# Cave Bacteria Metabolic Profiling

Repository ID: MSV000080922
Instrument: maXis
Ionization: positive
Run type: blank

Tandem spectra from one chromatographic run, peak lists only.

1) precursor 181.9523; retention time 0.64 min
48.0613 7
60.9473 6
94.9606 18
95.9750 7
97.9683 100
98.9350 8
98.9559 7
99.9649 8
100.9304 15
100.9691 8
102.9865 7
103.0511 8
105.0401 7
105.0585 7
111.9465 7
113.9629 30
115.0340 8
115.9782 12
116.9070 7
116.9719 8
118.9425 12
123.9014 9
126.9714 6
128.9357 9
128.9531 9
130.0904 7
131.9721 7
134.9415 11
141.9596 29
142.9398 7
146.9675 9
151.0855 7
153.1353 8
155.1167 8
159.9709 14
164.0147 7

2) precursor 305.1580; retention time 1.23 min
47.9581 7
99.0609 8
129.9003 7
139.0081 10
145.8566 8
150.0564 7
150.9270 10
153.0222 8
161.8684 7
169.1021 9
169.1202 7
172.0983 8
177.0437 7
183.1174 10
186.8728 9
189.0093 8
190.8707 12
195.8777 8
196.9005 7
196.9367 9
197.9926 8
200.0594 7
201.0390 7
201.0982 8
208.8789 8
209.1002 7
209.8856 7
218.8609 8
228.1863 7
246.0592 8
275.9882 7
281.9195 7
298.8492 8
303.1393 13
303.1809 7
305.1573 100

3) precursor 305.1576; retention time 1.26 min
110.0702 10
111.0903 8
111.8718 10
126.0751 7
129.1131 7
138.0723 7
152.9780 7
160.0200 7
166.9404 7
173.8762 12
174.1384 8
174.9025 8
190.8722 8
193.0314 7
202.8687 9
205.9674 7
208.1384 10
208.8793 12
211.0334 12
215.9047 8
218.8610 7
222.9380 8
225.9428 7
236.9957 9
244.8354 8
245.9907 7
254.8992 8
257.1129 8
258.0444 8
264.0922 8
265.8557 7
279.0779 8
283.1038 7
286.1051 8
287.1316 7
305.1570 100

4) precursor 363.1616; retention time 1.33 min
110.0720 13
127.1014 11
129.1004 14
132.9697 10
142.0168 11
145.8179 11
146.8495 10
148.0443 10
150.1292 10
153.1178 10
156.0589 10
167.0944 10
179.0246 10
184.9987 12
188.9624 11
189.0608 12
197.0144 12
198.0145 10
198.9135 10
214.0177 10
236.0983 11
242.0899 11
247.0482 12
265.0228 10
267.9172 12
276.1957 13
281.0746 16
291.0786 10
299.0854 17
301.1295 11
305.1555 27
306.1537 13
316.9352 13
321.8665 10
341.2334 11
363.1620 100

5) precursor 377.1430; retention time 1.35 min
110.0784 10
117.0555 10
122.0345 9
126.0979 11
144.9648 10
155.0847 11
166.0579 10
183.1119 11
208.0579 10
219.8942 10
232.9339 12
245.0125 10
251.9592 10
254.0732 11
257.2147 10
261.1258 15
267.1287 9
271.0753 21
272.0722 15
273.8621 10
275.0641 10
286.8552 12
295.0980 13
295.1915 10
309.0023 10
313.2036 15
315.0643 18
319.1389 62
325.1631 12
331.1478 11
335.1629 17
338.9084 9
342.9605 11
355.1937 14
357.8699 10
377.1429 100

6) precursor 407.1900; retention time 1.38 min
103.0432 7
112.0898 7
133.0364 6
136.0746 8
150.0491 6
187.0114 7
191.0150 7
202.1086 9
214.8914 6
226.1191 7
238.9982 7
256.8356 7
262.0416 7
287.0507 8
287.1483 7
301.2146 6
310.3493 8
313.1913 7
319.1515 7
320.0364 8
323.9207 7
326.1677 9
341.2351 9
342.2396 10
349.1816 19
350.1869 8
359.2433 7
360.9895 7
361.8484 6
363.1617 10
366.8568 7
381.1608 7
391.1952 7
392.6953 7
402.3656 6
407.1890 100

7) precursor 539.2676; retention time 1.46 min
110.0723 2
136.0892 2
163.1454 2
167.0764 2
170.0572 2
172.0967 3
236.9251 2
240.0994 2
246.8985 2
257.0425 2
266.0110 2
290.1809 2
293.0119 2
299.9014 2
308.8486 2
313.3856 2
319.1477 3
331.0826 2
355.1787 2
365.1529 2
365.9738 2
367.7938 2
367.8319 2
370.3065 2
372.1602 2
403.9698 2
407.7101 2
410.8387 2
437.2343 2
453.3020 3
464.7838 2
481.2641 15
482.2638 2
512.7233 2
526.1786 2
539.2685 100

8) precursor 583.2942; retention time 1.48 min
129.1005 5
167.0790 3
172.1009 4
175.0866 3
179.0914 3
180.1171 3
190.1259 3
191.0479 4
216.1404 3
235.1143 3
243.0253 3
245.0794 3
258.1529 3
324.0101 3
333.3872 3
347.9409 3
349.3142 3
402.3576 4
406.9561 3
420.2479 3
421.8672 4
430.2373 4
431.2357 3
450.9395 3
476.3749 4
483.0448 3
494.3557 4
498.2394 3
499.8958 3
514.3453 3
515.4549 3
525.1978 3
525.2914 10
567.2899 3
579.9608 3
583.2952 100

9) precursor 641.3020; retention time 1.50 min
172.0947 9
179.8479 6
183.1550 6
188.0784 6
216.9301 7
227.1424 6
240.1365 6
294.7021 6
313.1570 6
320.9900 6
336.6945 7
338.7036 6
338.9634 6
392.3722 6
414.1505 6
417.4651 6
428.9888 7
462.4941 6
487.0285 7
487.8536 6
509.9950 6
517.9037 6
523.1191 6
524.4657 7
524.6569 7
539.2635 6
547.9023 6
569.3914 6
582.9469 6
583.2963 13
584.2977 6
591.9660 5
596.0404 6
598.7807 6
625.2458 6
641.2989 100

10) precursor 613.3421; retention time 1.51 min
65.9677 7
116.0041 8
129.1039 9
133.0547 7
151.0442 9
152.0622 8
168.0619 7
183.1550 8
230.1090 8
243.1430 7
251.1774 7
270.9554 8
291.0451 7
312.9214 8
317.0986 7
327.1448 7
365.1758 7
376.1168 9
397.3452 8
404.3536 9
419.1441 8
429.1576 7
432.9131 8
436.7515 7
445.2085 8
451.8855 7
468.4510 7
472.1799 7
515.7075 8
516.4843 8
544.0935 7
554.8524 7
557.9893 7
588.2189 7
611.3168 9
613.3411 100

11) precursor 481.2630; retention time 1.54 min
115.1024 9
129.1039 7
137.0813 6
166.0630 7
170.0952 7
172.0956 7
181.1108 6
182.0805 7
194.1126 7
201.0896 7
201.1206 7
237.9973 6
276.1400 6
282.1378 7
293.0528 8
294.9820 7
296.6915 7
300.1322 8
309.8556 7
317.9274 7
348.8536 6
360.7072 6
362.2340 7
366.3885 7
367.8053 8
381.8672 6
391.1268 7
392.2226 7
412.6641 9
428.2397 7
436.7224 8
447.4426 7
479.2342 10
479.2686 7
479.2991 7
481.2624 100

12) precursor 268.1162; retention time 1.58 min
101.0585 100
111.9825 12
113.9643 10
115.0833 10
117.0298 12
117.0556 11
118.9819 10
124.0810 11
126.0877 11
128.9821 12
129.0114 14
132.9837 11
138.9800 11
153.0763 11
160.0778 12
163.0695 10
168.1059 10
172.0956 34
173.1038 12
174.9210 11
176.9115 10
181.0253 12
186.1140 30
187.1141 25
194.0851 9
201.0052 12
202.0663 12
203.9412 11
208.1126 11
223.1577 10
228.0512 13
228.8955 11
235.0200 9
241.1481 11
244.0336 10
251.8711 10

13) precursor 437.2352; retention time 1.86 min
147.1076 9
156.0194 8
159.0833 9
164.9378 9
170.9943 8
172.0948 13
181.9974 10
197.1459 8
197.9757 9
201.0135 9
201.0361 8
203.0223 8
209.0857 8
210.0900 9
212.0480 8
217.0824 10
221.1488 9
229.0518 8
231.8551 9
234.0061 8
236.1181 8
237.0323 8
241.1078 9
261.8967 9
263.9661 9
302.9558 9
303.0977 8
305.9630 9
316.1259 8
320.9117 8
333.6557 9
396.0505 8
408.7504 10
427.2038 8
435.3591 9
437.2331 100

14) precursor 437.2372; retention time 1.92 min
104.0546 8
110.0744 12
117.9628 10
137.0953 10
156.8972 11
158.0786 9
172.0978 14
185.0268 8
202.0126 10
212.0510 9
212.1234 9
219.0874 10
219.9622 10
223.0924 9
229.0098 14
229.0820 11
232.0914 9
246.1653 10
249.1841 9
250.9413 8
256.0462 9
266.1345 9
269.1230 15
279.0646 10
293.1687 9
295.0778 9
298.0288 11
307.7494 11
315.1619 9
321.2072 10
361.9165 11
379.1416 12
395.1967 9
400.2194 9
428.0426 10
437.2377 100

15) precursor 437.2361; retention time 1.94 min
78.9958 8
116.0692 9
129.0542 8
130.0860 9
146.0702 9
153.0885 9
158.0786 9
177.0171 8
180.0823 11
185.0916 8
211.1198 9
212.0885 8
213.9801 8
214.2186 8
219.8735 9
225.0202 9
229.0758 8
232.9126 9
233.0158 11
241.0861 9
244.1762 9
249.0992 9
254.1062 9
256.0428 9
264.1436 10
273.0731 10
277.0925 9
297.0750 8
297.2257 9
317.3817 10
346.1632 9
366.1525 13
377.9153 9
398.7490 10
434.2457 9
437.2357 100

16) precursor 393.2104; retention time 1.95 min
93.0455 10
138.9073 10
162.0605 9
165.0118 12
176.9748 10
182.0965 12
182.9532 11
184.0060 10
186.9976 9
205.0663 10
211.0101 11
219.1137 11
228.1050 10
228.9735 9
247.1516 12
248.0336 11
250.1199 10
253.0268 10
253.1185 12
257.9707 11
268.0932 10
269.0477 10
291.1807 10
300.1149 9
309.1841 10
313.8582 11
315.9773 10
317.1055 10
326.1352 21
329.0782 20
335.1241 10
336.2131 10
346.2298 11
348.8757 10
391.2113 21
393.2085 100

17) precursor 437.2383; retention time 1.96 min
97.0648 9
126.1420 11
129.1084 10
132.0774 8
140.0317 9
157.0240 8
160.9894 11
170.0650 10
172.0945 8
181.0680 8
194.0267 10
213.1407 10
215.9985 9
217.0091 9
224.0909 8
225.0859 8
228.0810 10
236.1059 11
245.1135 8
247.0016 10
247.1297 9
253.0731 14
256.0810 10
261.8967 10
263.0560 9
273.1257 9
281.9909 10
295.8087 14
322.9945 8
323.1624 9
341.0269 9
353.9996 8
379.9545 8
392.2343 8
411.1410 9
437.2355 100

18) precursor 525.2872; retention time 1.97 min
129.1016 8
141.1041 8
158.0795 8
170.0857 8
172.0968 7
183.1468 7
187.0819 8
189.0146 8
197.1068 9
218.9225 8
219.0961 10
242.0067 7
250.0822 9
252.0065 8
261.1187 10
266.1407 9
275.1300 8
276.9696 8
281.1403 9
285.0769 7
288.1731 10
309.1352 9
309.1631 8
326.9182 10
365.0389 9
373.1541 9
374.0224 8
392.0060 7
394.9752 8
398.3958 10
405.1213 8
417.0954 7
439.2141 8
453.2513 10
523.2693 9
525.2881 100

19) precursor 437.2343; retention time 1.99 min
128.9661 10
152.0817 11
154.0664 10
154.9238 10
155.0797 10
158.0744 11
172.1007 14
178.1296 12
207.0011 13
210.1273 11
211.8627 11
213.2102 10
214.9320 10
234.1398 10
238.1505 11
239.1121 11
242.1242 13
245.7971 12
247.1484 10
254.0998 14
256.9214 11
261.1154 10
267.0735 10
271.1450 12
277.1085 11
287.0996 13
293.9551 14
301.0776 11
325.1451 10
332.8282 12
334.9131 10
371.1867 12
407.1482 10
420.0438 11
435.2014 12
437.2372 100

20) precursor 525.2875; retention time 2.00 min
115.0852 10
132.8941 11
141.9459 8
158.0779 13
171.0410 8
172.0966 8
205.8274 10
212.0913 9
243.0933 8
249.8055 10
252.1485 9
254.1019 8
256.9245 9
257.1125 9
261.1443 10
264.1209 9
273.1388 9
296.2611 10
299.0310 8
301.1143 9
307.1844 7
316.0338 8
319.1176 7
327.0799 8
342.3311 8
342.4194 9
356.0708 8
358.1519 11
376.1628 9
379.2611 7
420.6918 8
421.1975 7
426.7065 9
486.9843 8
489.5539 10
525.2901 100

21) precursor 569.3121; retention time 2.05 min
107.9673 11
119.0746 9
120.9867 10
144.0683 9
231.0529 12
232.9453 9
267.0811 11
268.1087 10
271.1180 9
283.1093 9
291.1221 10
308.0901 11
310.1731 9
312.7797 10
334.8684 11
335.0758 10
339.1757 9
343.9725 10
349.1049 9
351.1208 9
352.0452 11
357.0795 9
360.1097 10
367.1334 12
369.2160 10
376.1964 12
392.8671 11
410.1810 10
442.1170 12
448.0089 10
451.1490 11
527.1121 9
536.2562 11
545.3118 10
561.6936 12
569.3151 100

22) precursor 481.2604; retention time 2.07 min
114.0678 5
129.1034 6
130.1037 5
156.8068 6
167.0860 7
168.1128 6
172.0999 10
176.1448 5
180.8961 6
194.9297 6
209.0820 7
230.0900 6
243.0739 6
248.0891 7
253.0322 5
254.0986 13
255.1012 8
260.0428 6
266.8342 6
269.9670 5
279.0533 5
280.7527 5
284.9517 5
294.0222 6
296.9095 7
306.0313 5
327.0105 7
328.0934 5
387.0456 5
391.1234 6
405.0438 7
405.4840 6
406.9102 5
465.2108 5
478.1794 5
481.2597 100

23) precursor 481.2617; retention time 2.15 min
120.0770 6
129.0677 7
139.0079 5
152.0547 5
166.1243 5
172.0991 11
173.1009 7
195.1218 6
209.0998 6
214.0876 5
227.0943 7
232.0729 6
234.9495 6
235.0653 6
242.0993 6
252.0789 8
252.1263 10
254.0989 9
255.1051 7
256.9945 6
261.0800 10
269.0312 6
269.1389 7
281.1701 6
285.1371 7
287.1412 6
308.9447 7
316.8753 7
319.1013 6
321.0573 6
344.0765 6
367.1991 6
412.2216 6
445.8038 6
451.0909 6
481.2603 100

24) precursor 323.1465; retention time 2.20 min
111.0461 7
116.9758 10
125.0569 8
149.0959 8
152.9998 6
156.9791 7
157.0613 6
170.0130 8
172.0928 8
176.1927 6
181.9247 7
186.1069 7
186.1313 6
187.1470 8
211.0907 17
211.9812 6
217.0206 6
219.0723 8
223.1276 7
229.1167 9
243.9058 7
249.1021 6
250.9440 6
251.1218 23
252.1245 11
252.1609 9
257.1347 8
271.0990 7
284.0874 8
301.2038 8
304.2369 7
313.1883 8
319.1723 6
321.1499 6
321.2473 6
323.1457 100

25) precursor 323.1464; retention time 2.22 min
92.9630 8
95.0832 10
105.0687 10
111.0775 11
119.0597 7
132.0750 8
145.1035 9
147.9138 9
156.0117 8
164.1115 7
167.0222 7
180.1040 10
186.0554 7
195.8444 7
206.1068 7
217.1524 8
218.1465 10
220.1682 9
223.1662 10
225.1154 8
227.1631 11
233.1916 7
235.1841 8
245.2052 12
251.1230 56
252.1315 14
253.8291 9
262.1635 7
263.1718 9
269.0377 8
277.1017 7
303.1492 8
308.0244 7
321.1926 9
321.2710 8
323.1448 100

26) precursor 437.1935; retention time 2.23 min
106.8530 10
130.0875 8
133.0774 9
135.1146 9
139.0876 9
158.0618 7
158.0893 8
161.0145 7
169.0811 10
172.0980 8
172.8812 9
175.1021 8
179.1310 9
182.0293 10
195.1134 9
216.0903 9
224.9008 10
231.0202 8
239.8221 8
240.0776 8
249.1586 8
251.1266 8
263.0783 8
272.8134 8
281.1767 9
298.1481 13
301.1382 9
303.1268 8
317.0981 7
323.1585 8
339.2009 10
347.1659 8
347.2177 8
377.8299 7
413.1179 7
437.1937 100

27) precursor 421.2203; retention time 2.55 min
107.0853 10
123.1128 10
130.9989 8
141.1157 8
141.1370 10
146.9845 14
148.9794 9
149.0234 19
171.1163 8
184.8865 8
189.0062 11
196.2117 12
198.9668 7
212.0477 8
217.9645 9
220.9948 9
221.0598 9
221.1544 8
226.9534 10
251.0825 8
287.0333 10
292.1140 8
319.1119 9
321.1433 10
329.1861 8
338.9922 9
356.2693 9
357.2230 12
363.2520 8
365.1691 8
375.2224 8
385.2420 9
403.0869 10
416.0564 8
419.3056 12
421.2189 100

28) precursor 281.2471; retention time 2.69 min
58.9741 8
93.0686 7
95.0847 8
101.0572 7
107.0854 9
111.0807 7
119.0881 7
121.0295 10
121.1040 16
123.1195 8
125.0993 8
135.1147 7
137.0960 6
137.1557 6
139.1110 7
143.0898 7
144.0878 7
148.0614 6
149.0232 100
149.1305 12
150.0280 16
151.0257 7
151.1116 8
163.1480 10
167.1432 9
174.8735 7
178.0819 7
184.1679 6
190.8775 6
191.1853 15
210.1476 6
211.1101 7
236.1578 6
238.1169 7
247.2110 6
263.1947 6

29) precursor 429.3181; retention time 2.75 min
137.1021 9
148.9819 9
158.0843 9
158.9628 8
163.1453 8
165.0960 11
172.0961 10
183.0660 9
186.8888 10
202.1281 11
213.1056 8
215.0077 9
245.1399 11
247.2389 9
257.1060 9
283.1267 8
283.2471 12
284.8116 8
293.1545 8
297.1741 8
319.2611 8
320.2671 9
324.3277 8
324.8331 8
326.1421 9
329.1898 9
343.2068 10
363.2634 10
383.6752 8
391.3447 10
402.1417 10
409.3007 12
414.8450 8
427.2485 10
427.3087 10
429.3174 100

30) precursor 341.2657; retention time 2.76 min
95.0813 7
99.0766 6
109.0982 7
118.0728 6
121.1017 6
123.1216 7
127.0746 7
133.1027 8
135.1165 7
136.1263 8
139.1181 8
145.0964 6
150.8755 6
158.0944 6
172.0981 9
173.0800 7
175.1495 8
178.1507 6
183.1441 8
196.1171 6
211.1312 6
215.1739 7
224.8353 13
228.1169 6
231.1774 6
238.0707 8
256.1444 6
263.1751 7
271.2030 7
277.2507 8
290.2552 6
296.2976 7
303.1873 8
328.9158 7
339.3584 8
341.2656 100
